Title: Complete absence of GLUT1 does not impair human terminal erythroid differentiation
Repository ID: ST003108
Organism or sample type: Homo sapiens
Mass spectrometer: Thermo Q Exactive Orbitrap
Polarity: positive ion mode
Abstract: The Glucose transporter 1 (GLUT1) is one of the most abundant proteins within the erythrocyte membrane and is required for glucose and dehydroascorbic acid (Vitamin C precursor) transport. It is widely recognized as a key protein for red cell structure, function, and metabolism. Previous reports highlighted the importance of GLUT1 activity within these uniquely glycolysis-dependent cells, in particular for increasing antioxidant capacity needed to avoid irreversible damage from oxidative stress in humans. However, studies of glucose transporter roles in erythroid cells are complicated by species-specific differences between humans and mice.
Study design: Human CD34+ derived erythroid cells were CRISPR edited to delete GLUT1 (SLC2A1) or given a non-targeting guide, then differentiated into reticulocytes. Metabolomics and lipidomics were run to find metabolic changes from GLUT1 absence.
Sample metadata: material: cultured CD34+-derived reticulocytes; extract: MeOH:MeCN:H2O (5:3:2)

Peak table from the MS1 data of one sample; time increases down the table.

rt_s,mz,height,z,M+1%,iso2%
142,590.426,3.5e4,-,-,-
142,135.003,2.9e4,-,-,-
142,684.202,1.5e4,-,-,-
142,242.925,1.3e4,-,-,-
142,824.555,1.2e4,-,-,-
142,757.554,1.0e4,-,-,-
142,114.075,8.8e3,-,-,-
142,232.896,8.6e3,-,-,-
142,702.212,8.4e3,-,-,-
142,339.289,8.4e3,-,-,-
142,138.906,8.4e3,-,-,-
142,263.237,7.0e3,-,-,-
142,769.556,6.7e3,-,-,-
142,800.550,6.7e3,-,-,-
142,132.102,5.8e3,-,-,-
143,695.412,1.6e5,1,47,-
143,630.478,1.3e5,1,33,-
143,690.457,9.4e4,1,41,-
143,216.923,7.5e4,-,-,-
143,546.400,3.4e4,-,-,-
143,850.553,2.6e4,1,44,-
143,508.376,2.3e4,-,-,-
143,436.342,1.4e4,-,-,-
143,200.972,8.2e3,-,-,-
143,791.574,7.9e3,-,-,-
143,511.395,7.7e3,-,-,-
143,131.930,6.0e3,-,-,-
143,164.143,5.9e3,-,-,-
143,586.452,1.7e5,1,30,-
143,502.373,2.7e4,-,-,-
143,458.347,2.4e4,-,-,-
143,363.250,1.9e4,-,-,-
143,358.295,1.1e4,-,-,-
143,403.241,9.1e3,-,-,-
143,866.539,8.0e3,-,-,-
144,542.426,1.7e5,1,31,-
144,751.438,1.2e5,1,49,-
144,547.381,2.7e4,-,-,-
144,746.482,1.1e5,1,48,-
144,503.355,3.4e4,-,-,-
144,477.335,2.9e4,-,-,-
144,341.018,1.3e4,-,-,-
144,90.508,7.8e3,-,-,-
145,355.069,2.3e5,1,25,16
145,248.059,2.2e5,-,-,-
145,241.074,1.7e5,-,-,-
145,467.124,1.3e5,1,22,-
145,207.033,1.1e5,-,-,-
145,150.044,1.1e5,-,-,-
145,282.050,1.0e5,-,-,-
145,283.047,9.3e4,-,-,-
145,299.061,8.8e4,-,-,-
145,191.071,8.7e4,-,-,-
145,459.329,8.6e4,-,-,-
145,429.088,8.2e4,1,36,25
145,174.040,6.9e4,-,-,-
145,543.070,6.8e4,1,32,56
145,484.151,6.0e4,-,-,-
145,89.507,5.6e4,-,-,-
145,489.106,5.1e4,-,-,-
145,123.079,4.8e4,-,-,-
145,323.076,4.5e4,-,-,-
145,264.090,4.4e4,-,-,-
145,168.055,4.0e4,-,-,-
145,449.114,3.5e4,-,-,-
145,324.073,3.2e4,-,-,-
145,249.058,3.2e4,-,-,-
145,177.040,3.2e4,-,-,-
145,505.080,3.0e4,-,-,-
145,225.043,2.6e4,-,-,-
145,73.047,2.4e4,-,-,-
145,338.109,2.2e4,-,-,-
145,250.055,2.2e4,-,-,-
145,512.182,2.1e4,-,-,-
145,375.094,1.9e4,-,-,-
145,782.601,1.7e4,-,-,-
145,308.025,1.5e4,-,-,-
145,300.061,1.4e4,-,-,-
145,257.168,9.1e3,-,-,-
145,842.521,8.5e3,-,-,-
145,443.334,8.4e3,-,-,-
145,125.084,7.8e3,-,-,-
145,106.951,6.7e3,-,-,-
145,267.268,6.2e3,-,-,-
145,415.302,1.7e5,1,19,-
145,438.378,3.0e4,-,-,-
145,147.080,2.8e4,-,-,-
145,520.436,2.6e4,1,29,-
145,762.505,1.4e4,-,-,-
145,795.571,9.6e3,-,-,-
145,835.597,8.6e3,-,-,-
145,900.568,8.5e3,-,-,-
145,349.294,1.5e5,-,-,-
145,530.324,1.2e5,1,29,-
145,552.305,4.1e4,-,-,-
145,394.352,3.6e4,-,-,-
145,495.346,3.3e4,-,-,-
145,728.587,1.4e4,1,69,-
145,837.681,1.1e4,-,-,-
145,748.527,1.0e4,-,-,-
